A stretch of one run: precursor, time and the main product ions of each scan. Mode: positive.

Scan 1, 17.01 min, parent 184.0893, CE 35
105.9508 = 2
110.0506 = 2
112.0917 = 4
114.0992 = 4
124.1115 = 2
130.0387 = 9
132.0147 = 2
138.0530 = 6
139.9568 = 2
141.8545 = 11
142.8707 = 9
143.9465 = 1
147.9919 = 28
155.9694 = 4
166.0329 = 100
167.0546 = 3
167.8914 = 2

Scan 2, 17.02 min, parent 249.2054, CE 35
87.0292 = 18
96.9721 = 2
100.9402 = 9
107.0964 = 1
114.9094 = 40
116.9531 = 11
122.8577 = 2
125.0200 = 1
126.9425 = 3
134.8892 = 3
147.0685 = 1
150.9992 = 13
164.2028 = 2
168.9768 = 1
173.0576 = 100
175.0674 = 5
177.0866 = 5
187.0818 = 4
189.1758 = 3
193.1426 = 4
203.0239 = 11
205.0136 = 3
205.8754 = 1
207.1801 = 2
212.9981 = 5
221.1461 = 5
226.0491 = 2
231.0614 = 50

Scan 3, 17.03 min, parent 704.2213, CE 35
219.0740 = 72
238.9655 = 6
243.1635 = 7
251.2490 = 7
256.9904 = 9
259.1220 = 8
269.1559 = 15
286.7595 = 46
303.2384 = 11
347.0856 = 30
355.2830 = 5
365.0977 = 100
397.1625 = 5
415.0423 = 21
430.7056 = 5
445.3153 = 5
450.9355 = 33
474.9705 = 14
506.9424 = 6
520.4749 = 54
521.1904 = 34
537.8035 = 8
588.2524 = 12
596.5906 = 5
614.7189 = 9
632.8071 = 7
663.6048 = 7
668.4975 = 15

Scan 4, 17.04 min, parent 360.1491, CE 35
126.8671 = 4
144.9610 = 4
179.8671 = 3
198.0616 = 6
273.2664 = 1
276.2239 = 2
276.8448 = 4
288.8911 = 15
304.9984 = 1
306.7516 = 11
322.6762 = 2
323.8886 = 9
324.8846 = 100
342.7886 = 87

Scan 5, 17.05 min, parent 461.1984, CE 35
148.8811 = 5
150.9242 = 3
178.1215 = 3
191.0135 = 13
192.9652 = 79
195.0060 = 4
207.1143 = 100
208.9588 = 35
210.9312 = 11
225.1115 = 9
227.0882 = 5
258.9821 = 8
269.0387 = 12
276.2244 = 2
281.0745 = 15
288.8017 = 13
299.0914 = 21
307.1321 = 5
310.7240 = 16
325.2003 = 15
326.8815 = 2
328.2140 = 4
342.7385 = 7
354.3091 = 3
363.1576 = 4
368.9302 = 2
370.1660 = 25
379.3802 = 3
407.9038 = 3
415.4286 = 30
417.2342 = 3
420.9209 = 9
428.3590 = 3
431.2997 = 3
442.9390 = 41
444.0547 = 14

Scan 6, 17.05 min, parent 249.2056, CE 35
84.9894 = 2
86.9827 = 21
98.8597 = 2
100.9702 = 13
109.0050 = 4
114.9018 = 41
117.0819 = 12
119.1396 = 2
123.0381 = 1
126.9867 = 3
131.0210 = 2
133.1335 = 2
137.1724 = 2
143.8854 = 1
147.0647 = 1
148.9387 = 3
151.0396 = 17
159.0163 = 4
164.9958 = 2
169.1317 = 2
173.0502 = 100
174.8699 = 6
186.9756 = 7
189.1475 = 3
191.1389 = 2
193.1331 = 2
203.0122 = 15
205.0277 = 3
207.0447 = 4
212.1232 = 1
213.1200 = 3
218.8652 = 2
221.0256 = 5
228.7859 = 1
231.1379 = 58
240.0216 = 2

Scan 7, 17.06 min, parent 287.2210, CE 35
118.9411 = 1
124.9812 = 100
144.9964 = 2
162.9563 = 1
174.9237 = 2
179.1339 = 1
187.0238 = 2
189.0395 = 2
190.8562 = 1
202.0544 = 1
203.1670 = 7
206.2544 = 5
223.0639 = 2
224.9692 = 8
231.2283 = 1
241.1332 = 8
242.9995 = 1
245.0606 = 2
251.0322 = 1
269.1520 = 18

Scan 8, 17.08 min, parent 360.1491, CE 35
126.8783 = 2
145.1009 = 4
180.0619 = 6
181.0076 = 2
198.1512 = 4
271.1124 = 1
273.2208 = 1
276.7692 = 5
281.3313 = 1
288.7080 = 10
290.1153 = 1
297.3673 = 2
299.3456 = 2
305.9761 = 1
314.2271 = 3
316.3190 = 1
318.9318 = 1
324.2723 = 28
325.0091 = 69
339.7354 = 2
341.3839 = 75
342.1076 = 6
342.7266 = 100

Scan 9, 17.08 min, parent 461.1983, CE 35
144.9963 = 6
149.1465 = 5
163.1216 = 6
190.9225 = 13
193.0790 = 100
207.1121 = 66
209.0448 = 21
211.0610 = 6
225.2311 = 4
233.1006 = 4
269.0469 = 14
270.9817 = 3
276.9352 = 2
280.7399 = 9
286.2465 = 4
288.8482 = 10
298.7854 = 35
301.2891 = 4
309.0781 = 14
324.7909 = 12
342.7001 = 7
345.2854 = 9
363.1989 = 11
370.9532 = 18
373.3030 = 4
397.0495 = 6
398.8845 = 3
415.3148 = 3
416.1007 = 13
416.9633 = 3
425.5162 = 12
431.0475 = 3
433.5252 = 3
443.2231 = 17
444.3727 = 10
447.3719 = 5

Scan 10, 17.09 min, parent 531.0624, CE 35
249.0365 = 3
276.9786 = 24
278.9511 = 1
289.0349 = 3
306.9265 = 30
308.9333 = 5
336.8009 = 14
350.2874 = 2
351.0911 = 10
369.0669 = 16
376.8508 = 2
378.9894 = 1
381.1608 = 1
394.9594 = 3
397.0239 = 100
413.0908 = 3
512.9359 = 2

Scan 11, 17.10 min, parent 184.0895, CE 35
86.0382 = 2
97.0671 = 1
100.0801 = 4
106.0340 = 3
112.0551 = 5
129.9061 = 11
138.1497 = 2
140.0150 = 1
142.8179 = 10
147.9901 = 41
151.8296 = 3
156.0164 = 4
160.9911 = 6
165.9766 = 100

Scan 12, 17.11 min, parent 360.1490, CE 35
126.9200 = 1
144.1022 = 2
163.0215 = 3
179.9992 = 5
181.0836 = 1
197.9032 = 7
214.0832 = 1
246.9670 = 2
258.7572 = 4
277.2751 = 2
288.9882 = 9
306.0014 = 1
306.8018 = 7
323.9194 = 10
324.9077 = 100
342.1873 = 8
342.8682 = 92

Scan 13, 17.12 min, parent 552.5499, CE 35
175.0979 = 15
233.1853 = 5
238.8996 = 12
246.1388 = 23
248.9900 = 5
286.2494 = 19
314.3357 = 23
331.9672 = 8
347.9702 = 11
360.0688 = 11
370.2209 = 8
374.1351 = 5
403.9042 = 15
418.2575 = 5
422.1172 = 5
422.7422 = 6
431.1607 = 5
453.6983 = 8
455.0610 = 8
464.0233 = 12
507.2657 = 9
508.0686 = 11
533.7590 = 5
535.0415 = 100

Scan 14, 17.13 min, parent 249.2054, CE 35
87.0040 = 11
97.0005 = 1
111.1010 = 1
116.9860 = 11
127.0050 = 2
134.8960 = 2
149.1061 = 1
151.0460 = 10
159.0040 = 1
161.0120 = 1
165.1453 = 3
169.0614 = 1
172.9899 = 100
174.8964 = 7
175.9877 = 1
177.0473 = 3
187.0137 = 5
189.0181 = 3
191.1600 = 1
193.1629 = 2
202.9963 = 5
204.9480 = 1
207.2207 = 1
213.1177 = 2
217.1779 = 1
221.1326 = 5
231.0901 = 41

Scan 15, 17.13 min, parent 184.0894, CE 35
68.9996 = 2
84.0158 = 1
85.9918 = 2
111.8605 = 1
123.9759 = 3
125.1488 = 2
127.9395 = 1
130.0014 = 13
138.1015 = 1
139.0693 = 3
139.9768 = 4
141.9324 = 8
142.9321 = 26
148.0687 = 40
153.0308 = 1
153.8653 = 3
155.0119 = 4
161.0427 = 13
166.0231 = 100
167.2147 = 1
174.8908 = 7

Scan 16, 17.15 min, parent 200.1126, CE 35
67.0888 = 3
72.0804 = 4
73.0092 = 4
75.0664 = 1
82.0183 = 1
83.9331 = 8
85.9656 = 3
87.8905 = 10
92.9917 = 3
95.0471 = 4
96.0132 = 5
98.0810 = 5
100.0336 = 7
101.0110 = 3
102.0815 = 5
112.0762 = 3
116.0769 = 4
122.1059 = 12
127.1465 = 2
128.9195 = 3
136.8735 = 1
137.9886 = 6
138.9654 = 2
141.0475 = 2
142.0856 = 1
149.0704 = 4
154.0368 = 15
156.1355 = 2
157.1525 = 2
158.9738 = 29
164.2108 = 2
170.0930 = 2
172.0623 = 2
181.9375 = 75
183.0232 = 100
191.0592 = 12

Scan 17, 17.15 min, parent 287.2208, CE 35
125.0092 = 100
151.0968 = 2
163.0884 = 2
198.9802 = 1
202.9850 = 7
206.9554 = 1
222.9324 = 2
224.9259 = 7
241.0577 = 13
243.2048 = 2
250.9265 = 3
251.8486 = 1
255.2264 = 2
259.2748 = 3
268.2772 = 8
269.1160 = 34
270.1556 = 1
278.2578 = 1

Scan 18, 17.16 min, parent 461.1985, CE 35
148.8772 = 3
163.1498 = 9
164.8771 = 3
177.1253 = 8
189.0095 = 6
191.0042 = 21
192.9711 = 89
207.0511 = 100
208.9689 = 39
211.0735 = 4
225.0249 = 13
257.3098 = 4
262.9389 = 3
266.0549 = 3
269.1304 = 15
280.8940 = 26
283.0972 = 7
285.1738 = 3
288.9069 = 8
299.1175 = 53
310.1703 = 15
311.3772 = 23
327.1075 = 14
337.1967 = 5
369.8279 = 24
373.0635 = 20
391.1944 = 10
403.0920 = 3
406.9557 = 3
407.9654 = 5
415.1762 = 40
417.0550 = 7
425.4250 = 4
435.0718 = 4
442.8009 = 32
444.3907 = 8

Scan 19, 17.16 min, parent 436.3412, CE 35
142.1620 = 1
148.9868 = 3
218.0659 = 1
260.2821 = 7
274.0199 = 2
278.9344 = 6
285.1806 = 1
288.0734 = 2
306.0087 = 2
309.9668 = 4
335.1756 = 2
345.1938 = 2
390.3420 = 13
391.0778 = 100
392.3318 = 2
417.7214 = 4
418.3581 = 4
419.1586 = 3
420.2464 = 2

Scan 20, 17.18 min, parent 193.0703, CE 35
86.9278 = 2
94.9974 = 1
100.8929 = 1
117.0432 = 2
120.9515 = 2
123.1096 = 2
128.9937 = 6
134.9740 = 2
136.9583 = 1
139.0695 = 2
146.9630 = 100
149.0003 = 3
150.9062 = 2
156.9687 = 50
161.1352 = 1
162.9598 = 3
174.9699 = 49

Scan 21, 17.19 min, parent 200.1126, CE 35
68.9727 = 2
70.0745 = 2
80.8822 = 1
83.1167 = 2
86.0743 = 2
92.0348 = 2
93.0163 = 1
94.0561 = 2
94.8640 = 2
97.0153 = 5
99.0098 = 3
101.8794 = 4
112.0562 = 2
113.8434 = 3
122.0718 = 4
125.1101 = 1
126.0181 = 2
138.1508 = 4
139.9086 = 1
141.1554 = 1
154.0190 = 3
158.0683 = 5
158.9495 = 11
166.2063 = 2
172.0017 = 6
182.0821 = 47
182.9644 = 100
191.0449 = 6

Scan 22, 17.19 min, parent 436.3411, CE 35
149.0291 = 2
166.9809 = 3
197.2154 = 2
229.2186 = 1
256.2494 = 2
278.7894 = 5
349.3700 = 1
374.8587 = 3
390.9172 = 100
392.1798 = 3
417.9604 = 4

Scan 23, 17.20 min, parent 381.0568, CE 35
130.9207 = 11
181.1703 = 2
181.9435 = 3
183.0729 = 5
197.1681 = 2
200.9761 = 42
219.0498 = 57
222.1255 = 2
233.1038 = 3
237.2656 = 1
245.1177 = 2
247.0946 = 5
253.7646 = 1
264.9858 = 18
273.0153 = 6
274.2643 = 1
274.9788 = 4
276.9926 = 3
283.3497 = 3
284.9571 = 1
290.0035 = 8
291.0169 = 27
296.9947 = 5
310.3301 = 2
314.8129 = 1
319.0918 = 61
321.1321 = 8
334.7325 = 5
335.3703 = 2
336.0989 = 3
337.0556 = 19
339.2976 = 2
344.9653 = 23
353.3913 = 2
362.9101 = 100
365.2086 = 2

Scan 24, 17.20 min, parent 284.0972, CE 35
82.9176 = 7
87.0400 = 8
88.9178 = 5
94.8555 = 20
97.0151 = 9
104.8614 = 33
108.9390 = 27
120.9827 = 8
123.0402 = 13
126.8564 = 6
133.0269 = 18
135.1470 = 11
136.0490 = 7
144.9369 = 6
149.1096 = 14
165.1068 = 9
167.0404 = 9
171.1340 = 4
177.1714 = 24
178.0385 = 5
181.9568 = 5
205.2014 = 4
209.0090 = 9
230.9550 = 30
238.0417 = 14
239.1966 = 19
240.2160 = 8
241.0896 = 9
247.2610 = 48
248.9998 = 100
255.8830 = 9
265.1866 = 50
266.1093 = 63
267.0988 = 18
268.0020 = 11
270.1366 = 88

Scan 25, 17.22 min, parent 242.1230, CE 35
70.9711 = 3
96.9511 = 2
98.1152 = 2
99.0075 = 1
106.0377 = 1
110.9336 = 2
122.9146 = 2
127.9689 = 4
128.9369 = 1
131.1022 = 3
144.1147 = 2
149.0106 = 1
151.8352 = 4
152.8803 = 2
154.1710 = 5
158.0548 = 1
167.0940 = 2
171.1174 = 3
171.9674 = 10
174.8534 = 1
176.9686 = 13
180.8840 = 6
182.9855 = 60
184.0325 = 3
188.8971 = 10
196.1346 = 20
197.1559 = 12
198.0920 = 10
199.1973 = 1
203.8846 = 3
211.1283 = 1
214.0859 = 13
218.9981 = 5
221.1109 = 4
223.9989 = 100
225.0432 = 78

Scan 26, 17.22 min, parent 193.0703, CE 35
63.0628 = 1
86.9306 = 3
116.9866 = 1
119.0331 = 2
123.0953 = 1
128.9754 = 6
133.0513 = 4
135.1695 = 2
137.1312 = 2
139.0372 = 2
146.9686 = 100
149.0742 = 2
150.9426 = 3
156.9032 = 61
163.0506 = 3
165.0841 = 12
174.9174 = 61

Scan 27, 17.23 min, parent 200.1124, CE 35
68.9305 = 2
69.9762 = 5
71.9575 = 9
82.0261 = 2
83.0635 = 6
84.0119 = 10
93.0011 = 3
94.9609 = 3
96.9519 = 4
97.9496 = 5
98.8807 = 2
100.0432 = 6
101.9461 = 1
107.1431 = 2
108.1316 = 1
114.9695 = 2
120.9485 = 4
122.0199 = 9
124.1140 = 2
124.8892 = 2
128.0215 = 2
134.8538 = 2
137.9165 = 1
140.0116 = 7
153.9469 = 8
158.8377 = 18
164.0135 = 10
165.1979 = 1
169.9654 = 9
171.0127 = 3
172.1130 = 3
179.9562 = 4
181.9729 = 91
183.0646 = 100
191.0237 = 5

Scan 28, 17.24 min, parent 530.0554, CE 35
216.8690 = 23
237.0085 = 16
239.0761 = 19
248.0501 = 13
270.8835 = 16
306.1727 = 15
308.1319 = 15
321.3144 = 35
324.0773 = 10
325.0106 = 29
335.0265 = 14
338.0045 = 18
349.0797 = 17
350.3190 = 18
352.0833 = 17
352.8875 = 14
355.0150 = 56
367.0889 = 12
367.9717 = 26
386.3188 = 16
395.7928 = 100
399.4003 = 25
413.3197 = 42
423.4673 = 10
432.1955 = 34
441.3134 = 11
452.9183 = 9
472.3834 = 12
485.1022 = 8
486.0673 = 15
501.5564 = 8
511.9220 = 38

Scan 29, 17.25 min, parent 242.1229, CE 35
71.0221 = 4
84.0069 = 11
84.9433 = 9
97.0596 = 3
99.0385 = 2
108.8488 = 1
111.0832 = 4
112.1419 = 1
112.8717 = 2
119.1112 = 1
128.0418 = 6
149.1169 = 3
152.9963 = 2
160.1153 = 2
165.9976 = 1
172.0056 = 5
175.0011 = 2
177.0672 = 16
179.8047 = 1
182.8752 = 59
188.1672 = 1
188.9826 = 5
196.0446 = 29
197.0349 = 18
197.9128 = 2
199.1719 = 2
201.0129 = 8
205.1834 = 4
206.9487 = 7
210.1092 = 2
214.0732 = 8
219.2025 = 2
221.0734 = 4
223.9675 = 100
224.9316 = 58
233.1664 = 6

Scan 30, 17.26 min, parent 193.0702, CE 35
87.0841 = 1
117.0638 = 2
118.9592 = 3
128.9845 = 4
133.0663 = 2
135.0167 = 2
137.1001 = 2
138.8672 = 2
146.9456 = 100
148.8764 = 2
150.9044 = 3
152.1168 = 1
156.9967 = 44
162.9944 = 4
165.0069 = 10
174.9693 = 48
176.0665 = 1

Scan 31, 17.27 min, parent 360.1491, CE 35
127.9635 = 2
142.9381 = 1
149.0964 = 2
163.9670 = 5
181.1921 = 16
181.8839 = 2
186.8417 = 2
199.0874 = 13
223.0633 = 2
231.1710 = 20
245.0121 = 13
247.9839 = 2
259.8906 = 7
261.2796 = 6
269.0634 = 2
270.8838 = 40
271.9234 = 5
287.2656 = 4
289.2209 = 7
290.0928 = 3
295.0806 = 4
299.0005 = 2
301.2285 = 2
306.7460 = 4
315.2843 = 4
316.0270 = 9
317.0268 = 13
319.9917 = 2
324.3279 = 16
324.9567 = 50
325.9286 = 100
333.2354 = 9
341.9868 = 8
342.9229 = 97
344.2599 = 11
352.8541 = 8

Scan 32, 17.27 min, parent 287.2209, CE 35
125.0050 = 100
163.0933 = 1
174.9005 = 2
177.1096 = 2
186.9178 = 1
189.0796 = 2
196.9117 = 3
198.9843 = 2
203.1105 = 8
214.9311 = 1
222.9241 = 3
225.0640 = 4
241.1498 = 8
243.0778 = 2
245.2861 = 1
251.1230 = 1
259.1848 = 1
269.1722 = 12
270.2562 = 1
278.0424 = 1

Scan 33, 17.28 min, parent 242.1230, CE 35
76.8878 = 1
82.0663 = 2
85.1173 = 8
97.0407 = 2
98.1124 = 2
114.9705 = 1
127.0386 = 3
128.0710 = 4
140.9503 = 1
145.1466 = 3
150.8705 = 3
154.0994 = 3
156.9424 = 2
159.1249 = 2
160.9540 = 3
169.9625 = 1
172.2109 = 4
177.0241 = 32
179.1575 = 2
182.9036 = 65
184.1315 = 1
188.8333 = 4
194.1001 = 3
196.0261 = 19
197.1402 = 12
197.9361 = 1
198.9767 = 2
200.9470 = 9
205.1547 = 2
211.8372 = 2
214.1628 = 8
215.0781 = 3
219.2106 = 2
223.9787 = 100
224.9645 = 75

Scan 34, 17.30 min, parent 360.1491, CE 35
119.0076 = 2
145.1661 = 2
146.0287 = 3
151.0044 = 3
180.1970 = 14
180.9244 = 6
197.1101 = 3
197.9019 = 4
199.1554 = 33
226.8173 = 4
230.2715 = 2
231.0901 = 6
244.8520 = 6
247.2054 = 2
254.8475 = 6
257.0922 = 3
263.9775 = 9
270.9502 = 17
276.8630 = 3
280.1970 = 5
289.1974 = 12
289.9557 = 4
296.9264 = 4
299.0159 = 9
301.1812 = 4
307.0189 = 14
313.2140 = 10
315.0379 = 33
317.2149 = 21
324.7713 = 89
325.7198 = 87
326.3790 = 5
329.2260 = 10
341.0462 = 3
343.2062 = 56
343.9556 = 100

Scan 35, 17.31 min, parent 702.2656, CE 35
336.9739 = 26
465.2961 = 21
469.0461 = 13
509.8536 = 21
536.4398 = 100
567.8909 = 88

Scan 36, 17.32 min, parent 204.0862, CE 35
67.9268 = 3
83.9969 = 7
84.9612 = 28
96.0192 = 19
96.9808 = 2
108.9675 = 3
110.0879 = 5
113.9617 = 79
117.0381 = 4
120.1043 = 1
126.0052 = 60
126.9469 = 11
138.0525 = 31
143.9491 = 31
145.0411 = 74
147.0814 = 3
149.9819 = 9
156.0938 = 31
157.8269 = 5
162.1182 = 14
163.0201 = 15
168.0225 = 100
172.0788 = 1
173.1181 = 1
176.2248 = 3
180.9416 = 5
183.0293 = 1
186.0183 = 92
187.0264 = 34

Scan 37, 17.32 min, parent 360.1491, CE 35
128.1178 = 4
131.1687 = 3
157.0054 = 3
163.0009 = 10
181.1145 = 4
199.0755 = 17
202.9894 = 3
211.1435 = 3
213.1168 = 2
231.2346 = 5
242.9407 = 2
255.0995 = 8
259.8013 = 9
267.1368 = 3
268.9655 = 2
271.0468 = 23
273.3293 = 5
286.9035 = 2
289.0729 = 13
289.9437 = 17
294.1873 = 3
301.0636 = 8
305.3438 = 3
307.1483 = 7
307.9227 = 9
315.0818 = 9
316.9511 = 14
319.9854 = 11
324.8121 = 44
325.8459 = 91
329.1847 = 3
329.9983 = 2
340.3070 = 4
342.7667 = 100
343.9461 = 29
352.1351 = 8

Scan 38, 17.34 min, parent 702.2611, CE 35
305.0580 = 25
525.9293 = 60
536.2895 = 100
597.8428 = 65
685.3426 = 34

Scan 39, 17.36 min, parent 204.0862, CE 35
59.8915 = 86
61.9529 = 1
83.0515 = 2
83.9761 = 7
84.9893 = 19
97.0117 = 5
99.0235 = 2
108.0097 = 2
109.0200 = 2
109.9490 = 5
113.9737 = 72
126.0505 = 50
126.9318 = 11
133.0000 = 1
134.0517 = 2
138.0582 = 19
143.9919 = 32
145.0460 = 64
147.0783 = 2
150.0639 = 5
156.0362 = 36
158.0360 = 5
160.0913 = 3
162.0118 = 8
162.9748 = 17
168.0266 = 100
171.8139 = 2
174.1203 = 2
176.1077 = 3
177.0854 = 2
180.9852 = 5
186.0159 = 76
187.0542 = 33
189.2063 = 3

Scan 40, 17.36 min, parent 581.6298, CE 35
184.9913 = 12
254.8736 = 20
255.7840 = 15
259.1915 = 37
272.9902 = 38
287.2839 = 31
299.2769 = 13
309.0678 = 18
325.7269 = 14
359.2202 = 19
373.3324 = 37
377.3762 = 14
387.2068 = 21
389.8308 = 30
394.4240 = 16
401.0289 = 28
404.9187 = 100
419.1464 = 15
433.3982 = 49
446.9377 = 39
451.2431 = 33
461.3714 = 23
475.4847 = 14
514.1391 = 45
535.8497 = 27
537.2590 = 20
545.5472 = 35
563.3377 = 62
564.2719 = 88
573.1928 = 12

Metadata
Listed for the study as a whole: Petroselinum crispum, blank sample
Instrument: LTQ-FT (Thermo Fisher Scientific)
This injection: treatment: greenhouse grown, 15N labeled; organism: Petroselinum crispum; tissue: shoot
Dataset: LC-MS analysis of parsley
